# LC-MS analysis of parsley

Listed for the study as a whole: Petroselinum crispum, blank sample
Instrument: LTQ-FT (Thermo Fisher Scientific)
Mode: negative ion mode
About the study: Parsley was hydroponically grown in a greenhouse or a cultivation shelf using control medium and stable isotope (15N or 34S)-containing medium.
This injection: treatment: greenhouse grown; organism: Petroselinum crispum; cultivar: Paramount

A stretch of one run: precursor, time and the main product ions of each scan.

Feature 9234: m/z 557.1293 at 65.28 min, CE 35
High (above 20% of base peak): 513.244 | Low (below 5%): 471.185

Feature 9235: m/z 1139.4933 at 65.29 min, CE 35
High (above 20% of base peak): 806.273 866.381 1010.351 1079.488 1121.339 | Mid (5-20%): 1046.325 | Low (below 5%): 834.327 950.346 1060.844 1077.198

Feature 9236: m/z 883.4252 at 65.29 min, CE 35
High (above 20% of base peak): 735.370 797.285 822.393 854.495 866.249 | Mid (5-20%): 502.275 503.345 836.398 840.333 853.675

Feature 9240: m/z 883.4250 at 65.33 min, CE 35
High (above 20% of base peak): 734.237 821.264 853.411 865.465 | Mid (5-20%): 266.168 502.262 766.365 796.344 835.280 839.394

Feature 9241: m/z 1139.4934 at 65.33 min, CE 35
High (above 20% of base peak): 866.488 1010.466 1079.411 1121.464 | Mid (5-20%): 806.408 1046.426 | Low (below 5%): 834.512 848.511 1077.526 1120.794

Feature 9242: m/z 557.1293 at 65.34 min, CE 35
High (above 20% of base peak): 513.120 | Low (below 5%): 349.268 469.253 471.151 478.381 539.390

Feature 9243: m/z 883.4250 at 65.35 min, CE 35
High (above 20% of base peak): 735.425 822.421 854.313 866.238 | Mid (5-20%): 502.304 734.178 779.286 797.257 836.196 840.326

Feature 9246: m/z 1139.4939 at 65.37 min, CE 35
High (above 20% of base peak): 866.331 1010.463 1121.442 | Mid (5-20%): 806.342 1046.319 1079.586 | Low (below 5%): 950.422 1061.508 1077.398 1078.647

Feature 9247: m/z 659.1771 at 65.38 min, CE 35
High (above 20% of base peak): 451.252 615.174 | Mid (5-20%): 391.301 495.180 513.208 583.207 627.219 | Low (below 5%): 331.099 626.086 641.348

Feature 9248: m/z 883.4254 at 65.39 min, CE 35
High (above 20% of base peak): 822.275 854.344 866.334 | Mid (5-20%): 502.269 503.147 734.653 735.498 779.511 797.246 840.449

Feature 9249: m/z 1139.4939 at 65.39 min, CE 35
High (above 20% of base peak): 866.346 867.484 1011.403 1122.319 | Mid (5-20%): 806.361 807.465 1010.784 1061.676 1062.473 1080.435

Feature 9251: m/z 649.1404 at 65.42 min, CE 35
High (above 20% of base peak): 605.144 | Mid (5-20%): 397.130 398.200 416.297 | Low (below 5%): 313.130 399.244 415.129

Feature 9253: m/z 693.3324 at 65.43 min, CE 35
High (above 20% of base peak): 647.187 | Mid (5-20%): 397.047 649.039 | Low (below 5%): 415.150 648.250 675.436

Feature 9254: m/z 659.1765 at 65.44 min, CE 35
High (above 20% of base peak): 451.221 513.089 615.245 | Mid (5-20%): 391.363 495.182 627.318 | Low (below 5%): 331.191 583.256 622.648 640.985

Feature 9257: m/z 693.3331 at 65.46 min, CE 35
High (above 20% of base peak): 647.167 | Low (below 5%): 397.156 415.174

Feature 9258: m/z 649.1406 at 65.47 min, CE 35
High (above 20% of base peak): 397.134 398.158 415.271 605.172 | Mid (5-20%): 416.150 631.275 | Low (below 5%): 249.209 487.439 589.170 602.815

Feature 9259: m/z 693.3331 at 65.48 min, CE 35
High (above 20% of base peak): 647.613 648.307 | Mid (5-20%): 364.316 398.218 650.069 675.835 | Low (below 5%): 415.869 440.659 460.317 651.388

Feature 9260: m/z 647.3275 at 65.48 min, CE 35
High (above 20% of base peak): 397.143 415.274 | Mid (5-20%): 235.097 253.107 587.166 605.160 | Low (below 5%): 249.198 305.168 603.280 629.168

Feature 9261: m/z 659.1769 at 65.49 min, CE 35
High (above 20% of base peak): 451.162 513.172 615.260 | Mid (5-20%): 495.236 627.361 641.298 | Low (below 5%): 391.259 409.080 583.368 640.337

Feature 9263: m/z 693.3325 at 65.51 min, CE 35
High (above 20% of base peak): 647.196 | Mid (5-20%): 397.193 | Low (below 5%): 415.083

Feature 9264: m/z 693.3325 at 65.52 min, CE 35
High (above 20% of base peak): 647.145 648.200 | Mid (5-20%): 397.027 398.270 613.484 673.542 676.029 | Low (below 5%): 441.029 490.214 657.779

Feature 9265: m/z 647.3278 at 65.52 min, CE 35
High (above 20% of base peak): 397.224 415.174 | Mid (5-20%): 249.211 253.160 | Low (below 5%): 235.111 287.120 305.125 587.201 605.255

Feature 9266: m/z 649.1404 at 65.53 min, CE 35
High (above 20% of base peak): 397.128 398.148 415.258 416.331 605.197 | Mid (5-20%): 253.077 399.204 417.223 | Low (below 5%): 249.220 250.308

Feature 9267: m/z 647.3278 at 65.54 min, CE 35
High (above 20% of base peak): 397.232 398.273 415.236 416.314 | Mid (5-20%): 235.036 250.235 253.162 587.779 588.405 606.031

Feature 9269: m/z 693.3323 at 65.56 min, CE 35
High (above 20% of base peak): 647.499 648.240 | Mid (5-20%): 613.579 634.168 650.297 675.037 | Low (below 5%): 398.364 399.239 545.395 673.238

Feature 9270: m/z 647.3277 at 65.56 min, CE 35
High (above 20% of base peak): 397.196 415.202 | Mid (5-20%): 235.159 253.115 | Low (below 5%): 287.037 305.129 587.195 605.246

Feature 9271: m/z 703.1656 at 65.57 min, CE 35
High (above 20% of base peak): 659.130 | Mid (5-20%): 617.170 | Low (below 5%): 451.229 615.264

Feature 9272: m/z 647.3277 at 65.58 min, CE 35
High (above 20% of base peak): 397.182 398.220 415.188 416.222 | Mid (5-20%): 235.198 249.292 250.184 253.161 287.096 588.152

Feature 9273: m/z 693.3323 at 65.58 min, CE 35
High (above 20% of base peak): 630.937 647.833 649.203 651.371 653.501 | Mid (5-20%): 268.946 325.160 431.456 491.469 635.298

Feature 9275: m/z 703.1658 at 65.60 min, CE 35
High (above 20% of base peak): 659.111 | Mid (5-20%): 617.209 | Low (below 5%): 451.160 615.148

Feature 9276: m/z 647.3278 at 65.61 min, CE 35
High (above 20% of base peak): 397.121 398.267 415.186 416.232 | Mid (5-20%): 235.108 250.266 253.185 588.156 | Low (below 5%): 287.035 605.477

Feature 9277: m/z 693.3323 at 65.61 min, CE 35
High (above 20% of base peak): 545.318 631.016 635.479 648.949 649.585 651.389 653.586 | Mid (5-20%): 269.220 399.267 573.068

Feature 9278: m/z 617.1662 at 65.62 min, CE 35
High (above 20% of base peak): 409.243 453.134 573.307 | Mid (5-20%): 289.144 471.067 | Low (below 5%): 570.754 572.684 599.264

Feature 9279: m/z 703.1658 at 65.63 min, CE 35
High (above 20% of base peak): 659.173 660.094 | Mid (5-20%): 618.029 | Low (below 5%): 452.144 616.112 685.987

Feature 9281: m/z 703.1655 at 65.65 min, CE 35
High (above 20% of base peak): 659.091 | Mid (5-20%): 617.088 | Low (below 5%): 451.249

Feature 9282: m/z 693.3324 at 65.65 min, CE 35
High (above 20% of base peak): 631.029 649.198 651.219 653.549 677.490 | Mid (5-20%): 269.182 417.076 563.354 635.474 681.619

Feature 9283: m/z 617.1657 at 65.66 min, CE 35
High (above 20% of base peak): 409.202 453.230 573.182 | Mid (5-20%): 471.174 | Low (below 5%): 289.163 307.194 427.246 570.828

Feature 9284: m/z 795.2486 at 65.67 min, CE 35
High (above 20% of base peak): 730.896 751.297 | Mid (5-20%): 325.131 436.288 563.121 607.471 645.662 749.098 777.537 779.394

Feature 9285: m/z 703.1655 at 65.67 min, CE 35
High (above 20% of base peak): 660.157 | Mid (5-20%): 618.201 659.363 | Low (below 5%): 617.270 658.561

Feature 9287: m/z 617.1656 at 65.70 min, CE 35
High (above 20% of base peak): 409.149 453.255 573.195 | Mid (5-20%): 470.966 | Low (below 5%): 216.969 289.227 427.335 435.284 571.141 599.138

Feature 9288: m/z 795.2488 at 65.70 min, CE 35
High (above 20% of base peak): 730.992 751.165 | Mid (5-20%): 449.532 547.325 694.232 748.469 759.320 762.330 771.690 777.213

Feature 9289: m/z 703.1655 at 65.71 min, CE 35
High (above 20% of base peak): 659.276 660.191 | Mid (5-20%): 617.880

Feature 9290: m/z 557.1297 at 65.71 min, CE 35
High (above 20% of base peak): 513.238 | Low (below 5%): 471.249 478.477 539.362

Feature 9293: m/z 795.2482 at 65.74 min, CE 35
High (above 20% of base peak): 563.385 649.326 730.952 748.421 749.240 751.228 | Mid (5-20%): 599.191 678.748 734.980 772.912

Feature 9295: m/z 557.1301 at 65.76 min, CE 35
High (above 20% of base peak): 513.139 | Low (below 5%): 349.173 478.273 539.062

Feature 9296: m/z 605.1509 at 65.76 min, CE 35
High (above 20% of base peak): 269.161 270.174 474.304 546.160 564.227 | Mid (5-20%): 473.058 473.692 562.204 563.581 588.048

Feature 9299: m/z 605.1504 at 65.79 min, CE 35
High (above 20% of base peak): 269.005 473.269 545.138 563.285 | Low (below 5%): 311.157 443.144 455.199

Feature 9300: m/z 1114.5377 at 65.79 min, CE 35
High (above 20% of base peak): 1009.525 1027.545 1070.393 1096.439 | Mid (5-20%): 325.301 705.077 854.396 966.578 983.272 1053.354

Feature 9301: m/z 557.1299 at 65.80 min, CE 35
High (above 20% of base peak): 513.110 | Low (below 5%): 349.248 478.487

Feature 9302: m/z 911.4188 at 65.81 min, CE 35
High (above 20% of base peak): 795.358 867.398 | Mid (5-20%): 458.504 780.453 824.303 | Low (below 5%): 476.318 708.196 850.320 893.351

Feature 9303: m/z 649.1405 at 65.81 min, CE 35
High (above 20% of base peak): 605.246 606.260 | Mid (5-20%): 398.308 604.530 | Low (below 5%): 300.047 319.037 342.959 417.450 562.143 603.410

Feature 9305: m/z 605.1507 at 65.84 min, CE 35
High (above 20% of base peak): 269.028 473.231 545.234 563.174 | Mid (5-20%): 443.093 | Low (below 5%): 311.149 455.245

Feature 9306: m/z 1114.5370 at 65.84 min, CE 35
High (above 20% of base peak): 1009.370 1027.416 1070.419 1096.432 | Mid (5-20%): 325.273 705.341 731.252 836.405 983.445 1053.238

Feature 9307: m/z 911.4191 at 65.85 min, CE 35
High (above 20% of base peak): 795.348 867.392 | Mid (5-20%): 458.348 780.468 824.296 | Low (below 5%): 476.293 708.323 779.823 796.552 893.442

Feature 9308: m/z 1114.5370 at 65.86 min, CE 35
High (above 20% of base peak): 1009.474 1010.459 1027.105 1028.323 1071.264 1096.272 1096.956 1097.607 | Mid (5-20%): 325.265 984.484

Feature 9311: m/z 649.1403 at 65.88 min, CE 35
High (above 20% of base peak): 605.189 | Mid (5-20%): 397.238 | Low (below 5%): 398.161 630.631

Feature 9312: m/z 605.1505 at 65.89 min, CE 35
High (above 20% of base peak): 269.135 473.171 545.216 563.160 | Mid (5-20%): 311.052 443.095

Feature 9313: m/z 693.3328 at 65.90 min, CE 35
High (above 20% of base peak): 647.036 | Mid (5-20%): 397.063 564.089 633.390 647.705 649.379 651.554 675.535 | Low (below 5%): 485.443 595.203

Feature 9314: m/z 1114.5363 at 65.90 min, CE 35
High (above 20% of base peak): 1009.504 1027.475 1096.427 | Mid (5-20%): 325.325 705.297 723.184 749.367 983.422 1053.454 1070.438

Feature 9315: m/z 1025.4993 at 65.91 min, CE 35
High (above 20% of base peak): 896.463 1007.387 | Mid (5-20%): 502.455 752.261 | Low (below 5%): 932.184

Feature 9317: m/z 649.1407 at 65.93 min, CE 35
High (above 20% of base peak): 605.214 | Low (below 5%): 319.087

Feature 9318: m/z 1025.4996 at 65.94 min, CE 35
High (above 20% of base peak): 896.508 1007.422 | Low (below 5%): 502.298 752.201 885.480 938.803 981.320

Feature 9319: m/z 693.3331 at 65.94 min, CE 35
High (above 20% of base peak): 647.207 | Mid (5-20%): 315.232 397.268 417.374 449.371 522.839 647.926 649.084 | Low (below 5%): 196.932 595.441

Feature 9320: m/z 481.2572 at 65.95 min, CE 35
High (above 20% of base peak): 245.034 | Mid (5-20%): 152.971 253.307 | Low (below 5%): 226.918 331.085 463.279

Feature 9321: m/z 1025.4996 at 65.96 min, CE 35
High (above 20% of base peak): 896.560 897.414 1007.805 1008.478 | Mid (5-20%): 776.275 895.860 943.998 982.410 | Low (below 5%): 519.970 812.373

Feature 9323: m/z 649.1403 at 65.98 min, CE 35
High (above 20% of base peak): 605.208 | Low (below 5%): 397.238 398.475

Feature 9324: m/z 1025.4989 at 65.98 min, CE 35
High (above 20% of base peak): 896.449 1007.405 | Mid (5-20%): 752.276 | Low (below 5%): 800.260 839.387 894.555

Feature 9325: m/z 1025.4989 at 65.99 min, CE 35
High (above 20% of base peak): 897.481 1007.600 1008.438 | Mid (5-20%): 896.604 1006.814 | Low (below 5%): 420.363 503.196 764.455 863.449 1002.502

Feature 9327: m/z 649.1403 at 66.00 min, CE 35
High (above 20% of base peak): 605.409 606.355 | Mid (5-20%): 319.175 572.652 590.525 604.373 | Low (below 5%): 587.005 624.258 630.068 632.242

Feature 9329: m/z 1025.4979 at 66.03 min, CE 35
High (above 20% of base peak): 897.521 1008.418 | Mid (5-20%): 895.662 896.406 | Low (below 5%): 461.342 502.548 516.161 753.573 775.500 1009.029

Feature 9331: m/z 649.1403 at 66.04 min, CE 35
High (above 20% of base peak): 605.245 606.194 | Mid (5-20%): 387.182 547.193 628.008 631.657 | Low (below 5%): 561.492 585.245 603.354 630.065

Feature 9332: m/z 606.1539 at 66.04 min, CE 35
High (above 20% of base peak): 269.068 270.107 474.302 546.114 564.238 | Mid (5-20%): 473.187 562.475 563.319 | Low (below 5%): 444.120 559.914

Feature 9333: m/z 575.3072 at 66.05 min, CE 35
High (above 20% of base peak): 371.312 515.204 529.054 531.237 554.793 | Mid (5-20%): 353.296 507.358 539.280 553.057 557.166

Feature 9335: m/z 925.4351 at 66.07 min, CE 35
High (above 20% of base peak): 794.394 838.491 881.388 907.381 | Mid (5-20%): 562.308 649.290 820.383 837.820 863.249 864.284

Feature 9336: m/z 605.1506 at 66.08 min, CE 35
High (above 20% of base peak): 269.067 270.122 474.235 546.157 564.264 | Mid (5-20%): 311.114 444.254 473.161 545.182 563.386

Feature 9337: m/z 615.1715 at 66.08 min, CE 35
High (above 20% of base peak): 307.209 349.233 427.268 451.185 469.265 471.205 509.192 513.153 553.394 597.317

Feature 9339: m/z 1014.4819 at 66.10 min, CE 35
High (above 20% of base peak): 306.226 952.458 996.070 | Mid (5-20%): 672.192 890.327 893.359 967.501 978.572 983.332 996.762

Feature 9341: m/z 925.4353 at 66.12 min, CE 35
High (above 20% of base peak): 794.393 838.479 881.421 907.398 | Mid (5-20%): 562.303 649.309 837.749 864.554 | Low (below 5%): 763.520 863.339

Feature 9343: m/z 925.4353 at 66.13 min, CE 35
High (above 20% of base peak): 794.397 795.403 839.374 881.955 882.560 908.398 | Mid (5-20%): 649.237 821.427 838.320 865.488

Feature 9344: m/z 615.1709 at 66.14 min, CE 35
High (above 20% of base peak): 427.189 469.233 471.238 513.139 553.240 597.375 | Mid (5-20%): 425.120 451.297 509.204 571.287

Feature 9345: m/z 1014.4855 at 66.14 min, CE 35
High (above 20% of base peak): 306.130 996.134 | Mid (5-20%): 881.945 969.156 970.622 991.443 996.796 | Low (below 5%): 741.468 829.184 872.436

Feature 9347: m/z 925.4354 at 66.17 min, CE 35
High (above 20% of base peak): 794.344 838.436 881.359 | Mid (5-20%): 544.292 562.315 649.222 776.410 820.384 863.382 907.375

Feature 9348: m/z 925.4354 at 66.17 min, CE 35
High (above 20% of base peak): 794.841 795.551 839.493 882.433 | Mid (5-20%): 563.314 650.396 821.443 838.615 864.386 908.465

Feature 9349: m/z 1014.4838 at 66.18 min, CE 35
High (above 20% of base peak): 306.173 996.403 | Mid (5-20%): 409.296 782.812 952.282 954.403 969.929 978.543 995.542 999.124

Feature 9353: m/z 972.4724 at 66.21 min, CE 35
High (above 20% of base peak): 306.151 954.067 | Mid (5-20%): 287.957 910.664 952.428 | Low (below 5%): 454.210 588.193 782.390 838.557 949.854

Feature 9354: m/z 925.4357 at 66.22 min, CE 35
High (above 20% of base peak): 795.516 839.587 882.378 | Mid (5-20%): 562.297 563.294 794.603 838.784 864.299 865.443 908.279

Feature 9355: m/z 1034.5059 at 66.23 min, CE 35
High (above 20% of base peak): 306.052 971.964 972.677 1016.345 | Mid (5-20%): 699.370 905.505 936.188 954.419 989.801 998.442

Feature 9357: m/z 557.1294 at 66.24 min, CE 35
High (above 20% of base peak): 513.047 | Low (below 5%): 471.257 510.442 535.003 539.055

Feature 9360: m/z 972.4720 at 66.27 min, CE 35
High (above 20% of base peak): 306.054 954.366 | Mid (5-20%): 288.067 588.085 910.501 | Low (below 5%): 272.111 814.749 884.649 928.511 929.553

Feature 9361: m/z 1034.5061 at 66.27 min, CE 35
High (above 20% of base peak): 306.141 972.226 998.530 1016.432 | Mid (5-20%): 487.794 616.086 725.383 869.104 988.596 990.213

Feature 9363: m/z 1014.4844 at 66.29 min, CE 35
High (above 20% of base peak): 306.139 307.170 953.400 996.960 | Mid (5-20%): 715.484 813.354 871.111 917.638 927.650 985.535

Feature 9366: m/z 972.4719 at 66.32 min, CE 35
High (above 20% of base peak): 306.138 954.238 | Mid (5-20%): 910.496 | Low (below 5%): 288.023 587.231 670.576 680.521 812.328 928.393

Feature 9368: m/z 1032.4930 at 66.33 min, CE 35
High (above 20% of base peak): 306.189 701.836 726.327 908.453 969.651 970.419 988.201 996.408 1014.252 1015.303

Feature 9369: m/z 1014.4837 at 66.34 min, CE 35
High (above 20% of base peak): 306.136 307.115 456.534 997.353 | Mid (5-20%): 683.290 913.022 953.451 971.596 983.281 993.314

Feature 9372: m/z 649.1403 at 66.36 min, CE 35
High (above 20% of base peak): 605.187 | Low (below 5%): 577.063 589.276

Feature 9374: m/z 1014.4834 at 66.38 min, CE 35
High (above 20% of base peak): 306.099 997.300 | Mid (5-20%): 307.184 840.199 953.775 971.304 | Low (below 5%): 426.351 570.425 823.184 935.896

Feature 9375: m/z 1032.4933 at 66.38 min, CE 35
High (above 20% of base peak): 306.146 684.130 960.333 970.486 986.140 988.278 | Mid (5-20%): 996.460 1012.490 1014.019 1014.648

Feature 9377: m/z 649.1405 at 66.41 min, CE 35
High (above 20% of base peak): 605.268 | Low (below 5%): 589.205

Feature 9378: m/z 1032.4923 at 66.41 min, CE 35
High (above 20% of base peak): 306.260 587.094 702.281 903.551 952.253 970.611 988.456 989.532 996.458 1014.255

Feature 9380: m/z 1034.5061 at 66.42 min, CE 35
High (above 20% of base peak): 305.844 954.344 972.356 998.377 1016.238 | Mid (5-20%): 339.053 703.772 704.740 843.148 980.745
